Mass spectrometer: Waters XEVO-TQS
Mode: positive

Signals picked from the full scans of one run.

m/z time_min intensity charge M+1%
326.754 7.69 1.4e7 - -
445.885 7.69 1.2e7 - -
798.575 7.69 1.1e7 - -
251.277 7.71 1.6e7 - -
326.369 7.73 1.2e7 - -
751.146 7.74 1.8e7 - -
750.890 7.74 1.7e7 - -
343.782 7.74 1.3e7 - -
150.060 7.76 1.7e7 - -
150.125 7.76 1.7e7 - -
149.804 7.76 1.6e7 - -
149.868 7.76 1.5e7 - -
750.634 7.76 1.5e7 - -
149.932 7.76 1.5e7 - -
489.733 7.76 1.3e7 - -
118.241 7.78 1.7e7 - -
750.954 7.78 1.6e7 - -
250.381 7.78 1.5e7 - -
150.317 7.78 1.4e7 - -
402.099 7.78 1.4e7 - -
343.718 7.78 1.3e7 - -
533.901 7.80 1.8e7 - -
117.921 7.80 1.6e7 - -
750.570 7.80 1.4e7 - -
236.104 7.81 1.4e7 - -
533.837 7.85 1.7e7 - -
341.285 7.85 1.5e7 - -
239.882 7.85 1.3e7 - -
402.227 7.85 1.2e7 - -
534.221 7.87 2.0e7 - -
751.210 7.87 1.5e7 - -
117.729 7.87 1.4e7 - -
344.038 7.87 1.3e7 - -
710.374 7.87 1.2e7 - -
751.274 7.87 1.2e7 - -
342.117 7.88 1.6e7 - -
326.818 7.88 1.3e7 - -
487.685 7.88 1.2e7 - -
161.905 7.90 2.2e7 - -
324.961 7.90 1.6e7 - -
754.410 7.90 1.3e7 - -
446.333 7.90 1.3e7 - -
322.849 7.90 1.2e7 - -
533.773 7.92 1.6e7 - -
326.498 7.92 1.3e7 - -
402.291 7.92 1.1e7 - -
253.197 7.94 2.3e7 - -
325.025 7.94 1.4e7 - -
233.480 7.94 1.2e7 - -
577.684 7.96 1.2e7 - -
161.713 7.97 1.7e7 - -
686.115 7.97 1.2e7 - -
180.791 7.99 1.7e7 - -
326.561 7.99 1.4e7 - -
326.754 7.99 1.4e7 - -
343.974 7.99 1.3e7 - -
754.346 8.03 1.1e7 - -
490.053 8.06 1.9e7 - -
666.464 8.06 1.4e7 - -
233.928 8.08 1.8e7 - -
117.985 8.08 1.7e7 - -
234.184 8.08 1.3e7 - -
234.056 8.10 1.8e7 - -
621.914 8.10 1.7e7 - -
621.850 8.10 1.7e7 - -
446.141 8.10 1.5e7 - -
446.205 8.10 1.5e7 - -
402.291 8.10 1.3e7 - -
534.541 8.10 1.2e7 - -
798.319 8.10 1.1e7 - -
327.010 8.10 1.1e7 - -
578.196 8.11 1.9e7 - -
235.784 8.11 1.8e7 - -
533.709 8.11 1.5e7 - -
322.785 8.11 1.2e7 - -
235.976 8.13 1.8e7 - -
578.516 8.13 1.5e7 - -
445.821 8.13 1.2e7 - -
343.910 8.13 1.2e7 - -
754.218 8.15 1.5e7 - -
621.786 8.15 1.5e7 - -
622.554 8.15 1.5e7 - -
751.274 8.15 1.2e7 - -
754.154 8.17 1.5e7 - -
322.849 8.17 1.3e7 - -
326.626 8.17 1.3e7 - -
753.962 8.17 1.2e7 - -
144.939 8.18 1.5e7 - -
240.394 8.18 1.4e7 - -
489.733 8.18 1.3e7 - -
239.882 8.18 1.1e7 - -
578.324 8.20 2.1e7 - -
162.161 8.20 2.0e7 - -
118.113 8.20 1.8e7 - -
577.812 8.20 1.8e7 - -
489.925 8.20 1.7e7 - -
578.452 8.20 1.7e7 - -
490.309 8.20 1.7e7 - -
162.289 8.20 1.3e7 - -
150.381 8.20 1.2e7 - -
753.898 8.20 1.1e7 - -
162.033 8.22 2.1e7 - -
161.777 8.22 1.9e7 - -
161.649 8.22 1.8e7 - -
622.298 8.22 1.8e7 - -
150.317 8.22 1.5e7 - -
144.683 8.22 1.4e7 - -
710.438 8.22 1.3e7 - -
754.026 8.22 1.3e7 - -
710.182 8.24 1.5e7 - -
324.449 8.24 1.4e7 - -
445.885 8.24 1.3e7 - -
324.385 8.24 1.2e7 - -
236.168 8.25 1.2e7 - -
402.355 8.25 1.2e7 - -
233.864 8.27 2.0e7 - -
710.310 8.27 1.4e7 - -
402.227 8.27 1.3e7 - -
235.528 8.27 1.2e7 - -
181.175 8.29 1.6e7 - -
622.490 8.29 1.5e7 - -
754.410 8.29 1.3e7 - -
252.493 8.31 2.5e7 - -
578.132 8.31 2.1e7 - -
666.272 8.31 1.6e7 - -
754.346 8.31 1.3e7 - -
322.656 8.31 1.1e7 - -
578.068 8.33 2.0e7 - -
490.181 8.33 1.7e7 - -
118.305 8.33 1.7e7 - -
235.848 8.33 1.6e7 - -
144.747 8.33 1.5e7 - -
144.811 8.33 1.4e7 - -
446.269 8.33 1.4e7 - -
387.888 8.33 1.3e7 - -
798.319 8.33 1.0e7 - -
233.736 8.34 1.8e7 - -
235.912 8.34 1.6e7 - -
149.868 8.34 1.6e7 - -
709.925 8.34 1.4e7 - -
487.493 8.34 1.1e7 - -
233.672 8.36 1.8e7 - -
117.857 8.36 1.7e7 - -
178.550 8.36 1.7e7 - -
181.047 8.36 1.7e7 - -
754.282 8.36 1.3e7 - -
709.798 8.36 1.2e7 - -
487.557 8.36 1.0e7 - -
236.104 8.38 1.5e7 - -
236.040 8.40 1.8e7 - -
666.144 8.40 1.6e7 - -
710.246 8.40 1.5e7 - -
233.800 8.41 1.9e7 - -
490.117 8.41 1.8e7 - -
118.049 8.41 1.8e7 - -
577.876 8.41 1.7e7 - -
489.797 8.41 1.6e7 - -
490.437 8.41 1.5e7 - -
710.374 8.41 1.4e7 - -
179.382 8.41 1.3e7 - -
401.907 8.41 1.1e7 - -
235.656 8.43 1.5e7 - -
145.003 8.43 1.5e7 - -
322.785 8.43 1.1e7 - -
326.882 8.43 1.0e7 - -
234.120 8.45 1.5e7 - -
665.888 8.45 1.5e7 - -
117.793 8.45 1.5e7 - -
445.821 8.45 1.3e7 - -
685.219 8.45 9.6e6 - -
533.965 8.47 1.9e7 - -
534.477 8.47 1.6e7 - -
402.035 8.47 1.2e7 - -
326.561 8.47 1.2e7 - -
534.605 8.47 1.2e7 - -
239.946 8.47 1.1e7 - -
240.458 8.47 1.1e7 - -
252.365 8.47 9.8e6 - -
235.720 8.48 1.7e7 - -
665.760 8.48 1.3e7 - -
150.381 8.48 1.0e7 - -
233.992 8.50 1.9e7 - -
445.949 8.50 1.5e7 - -
341.285 8.50 1.2e7 - -
324.449 8.50 1.1e7 - -
578.644 8.50 9.6e6 - -
534.157 8.52 2.1e7 - -
490.245 8.52 1.6e7 - -
753.834 8.52 1.1e7 - -
578.004 8.54 2.0e7 - -
622.170 8.54 1.9e7 - -
622.042 8.54 1.7e7 - -
666.528 8.54 1.3e7 - -
117.729 8.54 1.2e7 - -
622.106 8.55 1.9e7 - -
233.608 8.55 1.7e7 - -
710.054 8.55 1.4e7 - -
534.541 8.55 1.3e7 - -
402.291 8.55 1.2e7 - -
144.619 8.55 1.1e7 - -
